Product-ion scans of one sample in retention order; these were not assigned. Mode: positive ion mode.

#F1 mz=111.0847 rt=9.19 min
79.992	5
89.001	4
92.046	3
97.002	17
98.001	9
103.131	4
106.007	5
106.131	2
111.085	100

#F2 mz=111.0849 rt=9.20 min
79.996	3
87.997	20
88.997	4
92.056	2
97.002	40
98.000	8
100.003	6
106.008	16
107.005	9
108.099	2
111.086	100

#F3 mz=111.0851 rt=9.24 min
87.996	5
97.006	41
106.007	27
107.006	10
111.085	100

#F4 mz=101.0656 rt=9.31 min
100.053	5
100.224	3
101.065	100
101.104	5

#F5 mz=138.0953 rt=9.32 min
79.009	7
80.942	6
96.063	6
98.055	9
120.070	9
122.052	7
138.095	100

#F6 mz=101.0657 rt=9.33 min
100.069	4
100.093	4
101.065	100
101.092	4

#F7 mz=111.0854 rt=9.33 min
88.002	7
88.999	8
93.044	6
94.068	7
97.007	35
98.004	11
106.010	26
111.086	100

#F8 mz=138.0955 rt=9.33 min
79.018	7
80.941	13
81.036	5
94.020	6
111.089	7
122.077	6
138.095	100

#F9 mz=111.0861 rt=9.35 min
83.994	7
97.006	18
98.002	9
106.010	19
111.086	100

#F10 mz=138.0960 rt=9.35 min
79.059	8
80.940	7
94.059	6
98.088	5
109.070	8
121.046	6
122.057	6
122.079	6
138.096	100

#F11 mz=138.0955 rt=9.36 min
119.056	5
120.049	4
122.065	3
138.095	100

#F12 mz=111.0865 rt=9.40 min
93.042	4
97.006	19
98.004	4
106.011	17
108.004	2
111.087	100

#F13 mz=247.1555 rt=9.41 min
80.946	6
107.960	10
124.080	100
135.966	7
148.075	7
165.073	7
165.102	16
188.069	5
190.106	11
190.893	6
191.111	10
198.078	7
199.976	5
204.979	8
206.138	8
207.142	8
245.218	6
247.158	11

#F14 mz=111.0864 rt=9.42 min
87.998	8
88.996	2
94.020	4
97.005	40
99.003	7
106.009	21
111.086	100

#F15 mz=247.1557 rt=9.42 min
80.926	7
90.970	9
97.073	7
110.083	7
124.048	8
124.080	100
125.082	9
135.084	9
135.963	5
136.067	8
148.081	14
151.089	14
162.902	14
164.086	8
165.109	15
201.101	6
202.055	7
206.133	24
207.138	12
231.078	6
232.161	6
247.155	8

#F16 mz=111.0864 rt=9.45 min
91.054	3
94.057	5
97.004	29
106.010	22
107.005	7
111.086	100

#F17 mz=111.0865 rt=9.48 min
87.999	12
93.072	5
97.006	38
106.010	28
107.011	7
111.085	100

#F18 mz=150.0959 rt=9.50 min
80.945	26
82.943	10
107.068	14
108.057	10
109.063	9
110.066	23
126.963	9
133.064	9
134.097	12
150.095	100

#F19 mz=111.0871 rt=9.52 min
78.996	4
87.998	4
97.005	35
97.999	4
106.012	9
111.087	100

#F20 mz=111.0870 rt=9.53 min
82.062	2
83.046	3
88.000	3
97.009	13
97.122	7
98.004	8
106.008	12
107.009	3
111.086	100

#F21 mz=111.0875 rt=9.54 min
88.004	11
89.995	2
97.007	22
98.002	8
106.009	23
111.087	100

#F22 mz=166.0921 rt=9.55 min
80.946	5
82.021	2
83.058	9
84.042	7
98.068	2
107.056	4
109.047	1
120.075	4
121.071	2
124.082	56
125.070	14
126.087	3
148.083	7
149.069	2
150.060	2
150.126	2
166.092	100

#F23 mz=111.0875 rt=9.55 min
93.039	6
97.006	40
97.030	6
97.065	8
106.008	20
107.008	12
111.088	100

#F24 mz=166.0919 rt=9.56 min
80.941	3
81.040	15
82.057	2
83.057	4
84.043	8
92.048	2
103.055	3
108.902	3
120.071	3
123.073	2
123.088	2
124.083	99
125.070	10
138.108	2
139.081	2
148.084	8
149.050	3
149.077	3
149.096	2
150.050	3
150.096	3
166.093	100

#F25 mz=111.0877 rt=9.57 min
78.996	7
82.062	5
87.995	7
93.040	6
97.006	40
98.004	7
106.010	24
111.087	100

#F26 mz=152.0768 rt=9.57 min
80.047	35
82.937	26
83.065	26
110.065	32
111.062	36
111.086	33
125.080	29
132.073	20
137.093	25
152.077	100

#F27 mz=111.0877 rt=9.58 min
88.002	20
97.004	26
106.011	11
107.007	9
109.011	6
111.086	100

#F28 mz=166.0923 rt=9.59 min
82.946	3
83.058	7
84.042	9
108.002	2
108.038	3
108.076	3
109.097	3
110.054	4
110.068	5
112.083	4
120.079	5
124.083	98
124.109	3
125.075	20
139.080	3
147.081	6
148.084	3
148.106	3
149.058	5
151.074	3
154.026	4
166.093	100

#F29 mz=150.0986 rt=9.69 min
80.947	11
106.057	5
107.066	11
109.075	11
111.054	8
122.095	10
133.034	8
133.065	5
133.081	10
133.923	5
135.053	10
135.083	10
150.101	100

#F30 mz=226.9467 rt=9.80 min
83.085	8
90.974	100
97.098	10
100.109	12
114.953	8
116.973	7
125.071	14
125.121	10
139.984	6
148.950	8
155.130	7
161.966	16
162.974	7
170.058	8
170.120	9
182.016	5
184.205	9
184.983	9
197.082	5
199.004	5

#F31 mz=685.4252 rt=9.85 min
90.973	2
162.995	1
175.145	2
190.908	2
209.910	1
226.973	1
228.807	1
253.068	1
383.143	2
384.137	1
388.105	1
412.836	1
439.203	2
441.213	2
496.258	1
603.401	1
664.436	2
682.132	1
682.455	2
683.339	2
683.425	2
685.425	100

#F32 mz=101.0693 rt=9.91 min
83.548	3
101.070	100

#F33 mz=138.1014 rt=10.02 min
80.046	12
96.076	12
97.076	7
121.071	5
123.077	12
138.099	100

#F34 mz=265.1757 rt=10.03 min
83.057	18
109.077	5
124.080	16
132.086	5
142.093	11
148.085	77
149.094	5
165.114	96
166.076	10
166.096	25
167.100	6
169.880	6
180.974	5
200.103	4
200.995	5
206.139	100
207.123	75
208.126	24
222.890	4
226.878	5
241.935	7
260.895	10

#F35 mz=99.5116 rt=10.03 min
74.935	6
87.003	5
88.003	28
89.000	7
97.009	100
97.107	2
98.005	16

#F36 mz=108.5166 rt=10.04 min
77.002	7
77.996	5
79.996	3
84.995	5
86.009	8
87.004	100
88.004	11
91.959	4
95.009	9
96.009	100
97.009	44
98.016	10
99.010	5
99.950	3
100.016	8
104.919	5
105.015	22
106.014	26
107.011	4

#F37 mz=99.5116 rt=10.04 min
79.001	3
79.996	3
87.003	8
88.003	28
89.002	5
90.948	3
96.009	13
97.008	100
98.006	11

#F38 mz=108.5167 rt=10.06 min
77.998	6
86.006	10
87.004	100
87.068	2
88.001	5
93.008	2
95.013	4
95.102	2
96.009	99
97.009	13
97.026	4
99.945	3
104.014	3
105.014	8
106.014	15

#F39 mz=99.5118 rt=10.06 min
78.999	3
84.941	3
87.002	34
88.004	39
89.002	3
90.919	2
90.947	5
96.009	22
97.009	100
98.007	10

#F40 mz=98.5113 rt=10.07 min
77.997	4
80.000	2
86.004	5
87.004	90
88.004	5
88.024	4
91.008	2
95.012	4
96.009	100
97.009	30

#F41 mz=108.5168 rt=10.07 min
78.000	4
82.996	3
85.994	4
86.006	9
87.004	100
87.074	3
88.004	3
90.944	3
95.012	21
96.009	96
96.089	3
97.009	6
98.015	2
99.946	7
104.018	2
105.015	17
106.013	4

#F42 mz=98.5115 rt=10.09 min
77.997	3
86.004	3
87.004	70
88.004	5
88.024	2
90.005	2
90.947	6
95.010	6
96.009	100
97.009	6

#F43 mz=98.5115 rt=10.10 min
77.998	5
86.005	3
87.004	82
88.025	2
90.946	3
96.008	100
97.009	9

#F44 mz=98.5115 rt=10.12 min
77.998	4
86.004	3
87.004	99
95.010	3
96.009	100
97.008	9

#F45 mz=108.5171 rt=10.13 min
77.999	7
86.007	13
87.004	100
88.007	3
95.011	17
96.009	92
98.005	2
104.018	3
105.014	13

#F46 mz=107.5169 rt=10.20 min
78.002	10
86.007	100
87.003	58
88.930	11
88.952	13
90.944	10
95.011	87
96.011	34
97.958	11
98.015	16
100.942	8
104.015	29
105.015	6

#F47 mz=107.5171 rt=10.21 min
85.007	10
86.007	37
87.003	79
88.928	4
95.012	100
95.930	7
96.010	49
98.010	10
98.953	4
104.015	14
105.022	8

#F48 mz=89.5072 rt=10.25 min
77.998	7
86.007	2
87.004	100

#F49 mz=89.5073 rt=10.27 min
77.999	5
86.008	5
87.004	100

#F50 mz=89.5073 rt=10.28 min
77.999	8
86.007	4
87.004	100

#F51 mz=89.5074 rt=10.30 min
77.999	5
86.008	3
87.004	100
88.005	3

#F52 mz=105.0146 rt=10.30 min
87.006	100
88.932	37
94.010	40
97.010	54
103.020	54

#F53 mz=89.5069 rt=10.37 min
77.999	4
86.007	4
87.004	100

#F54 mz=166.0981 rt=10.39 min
84.960	100
99.942	8
102.943	7
102.971	46
107.010	9
117.956	7
120.079	7
120.979	11
123.089	26
124.013	9
124.088	22
126.970	10
131.970	13
139.121	8
142.967	19
143.994	55
149.107	13
153.972	11
154.963	8
160.008	8
162.005	9
166.100	17

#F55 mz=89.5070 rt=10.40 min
77.999	9
86.006	3
87.004	100
88.004	3

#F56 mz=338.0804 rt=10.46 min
155.976	12
160.005	15
173.986	17
177.981	11
227.007	10
243.014	12
243.977	14
250.860	11
258.870	14
267.854	12
271.075	22
272.079	23
272.847	23
285.051	13
289.874	19
293.039	12
310.333	14
313.078	12
315.066	100
316.068	19
331.111	22
332.825	11

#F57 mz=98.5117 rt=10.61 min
78.002	8
87.004	100
87.998	3
90.936	5
90.948	13
93.047	5
95.010	5
96.009	99
97.010	4

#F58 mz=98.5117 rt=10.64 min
86.004	3
87.004	85
87.079	2
88.029	3
95.014	4
96.009	100
96.078	2

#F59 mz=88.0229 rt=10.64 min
78.000	100

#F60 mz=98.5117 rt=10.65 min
79.017	3
87.004	67
88.025	2
90.944	5
90.957	3
91.023	2
95.007	6
96.009	100
97.008	2

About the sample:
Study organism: Escherichia coli
Acquired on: maXis 4G
Medium: tryptic soy broth
Material: culture supernatant
Extract: solid-phase extraction, methanol eluate
Project: AMG Bloom Attack
